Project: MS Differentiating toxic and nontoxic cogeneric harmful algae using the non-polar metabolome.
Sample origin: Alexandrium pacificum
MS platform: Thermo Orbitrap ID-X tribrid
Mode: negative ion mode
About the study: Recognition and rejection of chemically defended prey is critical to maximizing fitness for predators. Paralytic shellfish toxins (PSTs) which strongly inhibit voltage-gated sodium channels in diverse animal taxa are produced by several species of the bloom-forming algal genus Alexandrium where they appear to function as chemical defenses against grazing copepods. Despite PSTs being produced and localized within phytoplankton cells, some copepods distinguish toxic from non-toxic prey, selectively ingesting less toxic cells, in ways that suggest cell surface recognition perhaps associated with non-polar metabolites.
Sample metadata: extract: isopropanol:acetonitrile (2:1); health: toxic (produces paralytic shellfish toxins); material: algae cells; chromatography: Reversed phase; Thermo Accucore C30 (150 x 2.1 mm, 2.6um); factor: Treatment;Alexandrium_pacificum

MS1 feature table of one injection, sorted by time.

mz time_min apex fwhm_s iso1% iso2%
952.738 6.90 1.5e5 4 66 -
717.713 6.91 6.8e5 9 - -
805.693 6.91 3.0e5 4 53 -
1210.858 6.92 2.5e5 4 87 33
1030.733 6.92 1.7e5 6 - -
1052.791 6.92 1.4e5 7 70 -
761.739 6.93 1.6e5 14 58 -
1031.745 6.94 2.9e5 3 68 -
1691.423 6.94 2.3e5 3 161 -
859.751 6.94 1.9e5 3 46 -
728.641 6.94 1.3e5 3 - -
1236.873 6.94 3.9e5 3 70 39
1073.836 6.94 2.6e5 4 75 -
885.767 6.94 1.5e5 4 - -
1222.909 6.94 1.5e5 3 100 -
593.082 6.95 1.4e5 5 - -
248.961 6.96 2.8e5 4 - -
953.710 6.96 1.8e5 6 51 -
1061.755 6.98 1.5e5 3 57 -
940.738 6.98 1.5e5 3 57 -
985.714 6.98 1.2e5 7 71 -
956.742 6.98 1.1e5 2 51 -
952.708 6.98 1.1e5 4 - -
752.641 6.99 1.7e5 3 33 -
1262.940 6.99 1.5e5 3 104 48
1003.746 6.99 1.5e5 3 68 -
829.693 7.00 1.1e5 3 42 -
1014.775 7.00 1.1e5 5 85 -
1040.791 7.01 5.3e5 3 74 26
1537.900 7.01 2.8e5 4 109 51
944.735 7.01 1.3e5 4 85 -
1036.783 7.01 1.3e5 4 - -
1134.794 7.01 1.2e5 3 - -
1765.443 7.01 1.2e5 3 152 -
731.729 7.02 1.5e5 13 53 -
1121.750 7.04 5.3e5 4 77 27
1185.784 7.05 3.7e5 3 103 34
945.683 7.05 2.2e5 4 83 -
831.709 7.05 1.6e5 3 - -
708.662 7.05 1.1e5 3 - -
1131.776 7.06 1.1e5 3 89 -
1147.765 7.06 1.6e5 4 65 -
1273.813 7.06 1.6e5 3 85 -
1105.793 7.06 1.5e5 3 56 -
924.730 7.06 1.4e5 4 73 -
1028.791 7.07 3.8e5 4 69 -
1111.768 7.08 3.1e5 4 78 25
1840.463 7.08 2.0e5 3 121 109
954.754 7.08 1.4e5 4 60 -
1099.732 7.08 1.4e5 3 70 -
1122.794 7.08 1.3e5 4 57 -
1231.841 7.08 1.3e5 4 82 52
1083.832 7.09 2.1e5 8 - -
1137.783 7.09 1.2e5 4 62 -
1260.854 7.09 1.1e5 9 47 -
1057.760 7.10 1.2e5 4 73 -
1034.789 7.11 3.4e5 3 57 -
789.771 7.11 2.4e5 9 61 -
713.574 7.12 6.7e5 3 41 12
1259.851 7.12 1.3e5 7 - -
609.594 7.13 4.3e5 4 46 -
933.756 7.13 2.2e5 3 61 -
926.746 7.13 2.0e5 4 83 21
712.578 7.13 1.5e5 3 - -
1107.789 7.13 1.1e5 9 - -
887.783 7.14 3.0e5 4 63 23
759.760 7.15 3.6e5 10 51 19
957.725 7.15 1.6e5 4 44 -
913.798 7.16 2.1e5 4 52 -
1148.810 7.16 1.9e5 8 83 31
1162.826 7.16 1.8e5 4 83 32
1060.768 7.16 1.3e5 3 60 -
1037.780 7.17 2.1e5 4 78 -
1565.931 7.18 2.6e5 3 102 59
981.741 7.20 2.7e5 7 73 -
955.725 7.20 1.2e5 7 54 -
1108.854 7.22 2.9e5 4 78 31
1067.827 7.22 1.3e5 3 - -
1465.901 7.24 1.9e5 3 78 43
248.961 7.25 5.8e5 16 - -
593.082 7.25 1.5e5 15 - -
928.762 7.25 1.3e5 7 75 -
1082.838 7.28 4.1e5 5 62 33
1056.822 7.28 1.9e5 3 67 31
1624.151 7.28 1.3e5 3 105 51
780.673 7.28 1.2e5 3 - -
1113.783 7.30 2.9e5 4 82 34
978.777 7.30 1.8e5 4 87 -
1051.796 7.31 1.5e5 4 61 -
1162.825 7.31 1.4e5 4 82 -
1139.799 7.31 1.3e5 3 65 -
1383.928 7.33 5.3e5 4 90 46
1265.847 7.33 1.2e5 3 62 -
878.746 7.36 1.8e5 3 79 -
1097.857 7.38 1.6e5 4 57 -
859.668 7.38 1.1e5 4 41 -
1011.773 7.39 1.8e5 3 67 -
1523.055 7.40 1.6e5 6 114 54
873.683 7.41 1.3e5 3 52 -
1108.854 7.46 1.9e5 4 70 26
1411.959 7.49 2.8e5 3 90 52
1453.931 7.49 2.1e5 3 107 44
801.807 7.49 1.4e5 11 62 -
1588.086 7.49 1.2e5 4 122 73
904.762 7.51 1.8e5 3 69 -
930.778 7.51 1.2e5 3 82 -
880.740 7.53 3.8e5 4 62 19
1488.053 7.55 2.0e5 4 89 56
1514.070 7.56 1.9e5 5 122 48
1451.130 7.60 1.1e5 3 74 -
1477.145 7.62 1.9e5 4 115 63
906.777 7.63 2.3e5 4 65 22
1435.993 7.64 2.7e5 4 88 47
1502.070 7.67 1.7e5 5 90 49
1540.085 7.67 1.6e5 4 103 49
1528.085 7.68 1.2e5 3 80 54
1481.963 7.69 1.1e5 2 94 -
1019.845 7.70 2.6e5 4 89 35
1616.115 7.70 1.2e5 3 107 61
1439.991 7.71 1.4e5 3 103 63
995.735 7.74 2.3e5 4 76 28
1542.101 7.80 1.6e5 5 81 46
452.923 7.85 1.4e5 4 - -
384.935 7.85 1.3e5 6 - -
1530.101 7.90 1.8e5 6 - -
1531.104 7.94 1.6e5 6 - -
1618.154 7.94 1.2e5 4 95 57
1644.170 7.95 2.2e5 4 99 53
748.616 7.97 1.2e5 3 - -
1544.116 8.05 1.3e5 6 130 50
384.935 8.20 2.7e5 9 - -
452.923 8.20 2.5e5 5 - -
299.099 8.27 6.4e5 118 11 6
257.052 8.27 1.8e5 6 - -
949.751 8.27 1.6e5 4 60 -
180.973 8.28 3.4e5 21 - -
345.104 8.28 3.1e5 97 - -
405.071 8.28 1.6e5 32 - -
479.091 8.29 1.7e5 8 - -
437.043 8.29 1.1e5 8 - -
1566.967 8.33 1.1e5 128 - -
1359.084 8.35 1.1e5 5 83 43
442.894 8.38 1.2e5 6 - -
520.911 8.39 2.0e5 7 - -
588.897 8.39 1.2e5 6 - -
374.906 8.43 1.1e5 7 - -
226.995 8.46 1.2e5 46 - -
368.999 8.53 1.1e5 47 - -
374.906 8.58 1.3e5 8 - -
588.897 8.60 1.2e5 7 - -
510.882 8.77 1.2e5 8 - -
423.007 8.79 1.7e5 192 - -
520.911 8.82 3.3e5 8 - -
588.897 8.82 1.7e5 8 - -
442.894 8.82 1.4e5 9 - -
316.948 8.83 4.5e5 63 - -
306.919 8.83 1.2e5 13 - -
276.992 8.84 1.3e5 108 - -
1337.868 8.88 2.3e5 5 95 51
452.923 8.97 5.2e5 23 - -
555.007 8.99 1.3e5 13 - -
384.935 9.00 4.5e5 50 - -
442.894 9.01 1.7e5 22 - -
306.919 9.02 1.6e5 25 - -
510.883 9.02 1.5e5 10 - -
588.897 9.03 2.5e5 8 - -
158.975 9.03 1.9e5 26 - -
374.906 9.03 1.4e5 22 - -
440.998 9.04 1.2e5 97 - -
520.911 9.05 3.5e5 20 - -
551.033 9.05 1.1e5 78 - -
358.994 9.11 1.6e5 105 - -
473.005 9.13 1.4e5 46 - -
578.868 9.16 1.2e5 7 - -
368.999 9.17 1.1e5 6 - -
656.885 9.20 1.1e5 7 - -
268.986 9.26 1.2e5 136 - -
376.985 9.30 1.1e5 86 - -
300.992 9.35 1.3e5 96 - -
497.025 9.35 1.1e5 45 - -
341.145 9.37 1.8e5 148 - -
519.027 9.39 1.5e5 202 - -
368.999 9.41 1.2e5 28 - -
451.002 9.44 1.2e5 87 - -
373.010 9.45 2.2e5 181 - -
250.995 9.45 1.3e5 133 - -
467.014 9.47 1.3e5 26 - -
218.989 9.64 1.2e5 52 - -
551.037 9.65 1.4e5 7 - -
619.020 9.65 1.2e5 79 - -
351.008 9.65 1.2e5 9 - -
204.989 9.67 1.7e5 172 - -
551.037 9.68 1.4e5 22 - -
569.022 9.69 1.2e5 153 - -
501.036 9.81 1.2e5 39 - -
537.018 9.82 1.3e5 144 - -
579.027 9.82 1.2e5 68 - -
505.011 9.83 1.4e5 101 - -
593.082 9.86 2.9e5 46 - -
455.014 9.86 2.0e5 62 - -
391.001 9.86 1.8e5 67 - -
515.016 9.86 1.2e5 34 - -
583.038 9.86 1.1e5 43 - -
523.002 9.86 1.1e5 21 - -
405.017 9.89 1.8e5 196 - -
469.030 9.89 1.7e5 187 - -
308.998 9.89 1.6e5 166 - -
387.026 9.89 1.4e5 39 - -
437.023 9.91 1.8e5 160 - -
192.989 9.91 1.6e5 42 - -
451.039 9.91 1.2e5 21 - -
465.018 9.94 1.2e5 134 - -
483.009 9.98 1.1e5 168 - -
487.020 10.02 1.8e5 75 - -
242.987 10.03 1.3e5 31 - -
332.998 10.06 1.3e5 196 - -
226.995 10.29 1.3e5 50 - -
609.098 10.73 1.2e5 28 - -
636.827 10.98 1.6e5 88 - -
374.906 11.08 2.2e5 101 - -
500.853 11.14 1.2e5 85 - -
238.932 11.15 1.1e5 90 - -
578.868 11.20 3.8e5 91 - -
645.056 11.25 1.1e5 108 - -
659.072 11.28 1.1e5 117 - -
444.891 11.30 1.2e5 36 - -
840.790 11.37 1.3e5 57 - -
716.841 11.42 1.2e5 68 - -
510.882 11.44 3.5e5 95 - -
704.815 11.45 1.7e5 80 - -
442.894 11.46 3.2e5 97 - -
657.075 11.47 1.1e5 86 - -
580.865 11.49 1.5e5 80 - -
306.919 11.51 2.0e5 99 - -
772.802 11.52 1.6e5 58 - -
568.839 11.52 1.4e5 84 - -
218.989 11.52 1.1e5 105 - -
706.812 11.54 1.1e5 63 - -
648.853 11.58 1.5e5 9 - -
512.879 11.62 1.5e5 83 - -
782.831 11.67 3.3e5 57 - -
918.806 11.68 2.1e5 34 - -
714.844 11.69 4.3e5 65 11 -
646.856 11.69 3.9e5 85 - -
986.794 11.69 1.9e5 7 - -
850.819 11.70 2.7e5 59 - -
821.840 11.72 1.2e5 7 - -
685.864 11.72 1.1e5 6 - -
889.827 11.72 1.1e5 7 31 -
855.833 11.72 1.2e5 6 - -
355.019 11.73 1.6e5 8 - -
753.852 11.73 1.3e5 6 - -
808.834 11.73 1.2e5 8 - -
928.835 11.74 7.0e5 7 19 -
1064.810 11.74 4.2e5 6 18 -
826.854 11.74 3.0e5 4 - -
291.008 11.74 1.8e5 10 - -
1336.760 11.74 1.2e5 5 - -
479.091 11.74 1.1e5 7 - -
672.859 11.74 1.1e5 8 - -
996.823 11.75 5.4e5 7 20 -
758.866 11.75 3.1e5 6 - -
690.879 11.75 2.6e5 6 - -
1200.785 11.75 1.7e5 6 - -
962.829 11.75 1.6e5 6 67 -
719.858 11.75 1.4e5 8 - -
1166.792 11.75 1.2e5 4 - -
180.973 11.76 3.6e5 7 - -
1132.798 11.76 2.6e5 5 - -
894.842 11.76 2.5e5 5 - -
1268.773 11.76 1.7e5 4 - -
1030.817 11.76 1.6e5 5 - -
622.891 11.76 1.3e5 6 - -
923.821 11.76 1.2e5 6 - -
536.885 11.76 1.2e5 7 - -
387.026 11.77 1.1e5 11 - -
158.975 11.79 4.3e5 3 - -
594.854 11.83 1.7e5 3 - -
730.829 11.83 1.3e5 3 - -
798.816 11.83 1.2e5 2 - -
662.841 11.83 1.1e5 4 - -
526.868 11.84 1.1e5 4 - -
212.911 11.86 1.2e5 3 - -
844.595 11.90 2.2e5 2 44 -
